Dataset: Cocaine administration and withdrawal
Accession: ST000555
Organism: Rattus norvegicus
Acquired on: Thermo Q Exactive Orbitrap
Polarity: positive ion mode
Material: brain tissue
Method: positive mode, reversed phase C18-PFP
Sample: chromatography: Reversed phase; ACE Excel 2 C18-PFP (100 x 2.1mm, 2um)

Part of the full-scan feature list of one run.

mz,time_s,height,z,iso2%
146.2,30,1.0e6,-,-
154.8,31,1.5e5,-,-
234.7,32,1.8e5,1,21
123.0,33,8.6e6,1,13
105.1,33,1.4e6,1,-
162.8,33,8.9e5,-,-
136.9,33,7.2e5,-,-
145.0,33,5.3e5,-,-
219.9,33,4.6e5,-,-
164.9,33,4.6e5,-,-
139.0,33,4.4e5,1,-
133.0,33,4.2e5,1,20
178.8,33,3.0e5,-,-
166.2,33,2.8e5,-,-
138.2,33,2.5e5,-,-
164.0,33,2.4e5,-,-
232.9,33,1.8e5,-,-
121.1,33,1.4e5,-,-
150.9,33,4.3e6,1,17
218.8,33,1.5e6,-,-
166.9,33,5.5e5,-,-
220.9,33,4.8e5,1,-
119.2,33,2.2e5,-,-
89.3,33,2.2e5,-,-
162.2,33,1.9e5,-,-
304.5,33,1.4e5,-,-
103.3,34,5.9e5,-,-
246.8,34,1.5e5,-,-
136.4,34,1.3e5,-,-
147.2,34,2.1e6,1,-
81.2,36,2.8e5,1,-
168.9,36,6.0e5,-,-
97.1,36,3.7e5,-,-
207.0,36,2.7e5,1,19
274.9,36,2.3e5,-,-
342.8,36,1.8e5,-,-
410.7,36,1.7e5,-,-
326.8,36,1.5e5,-,-
494.7,36,1.4e5,-,-
358.9,36,1.4e5,-,-
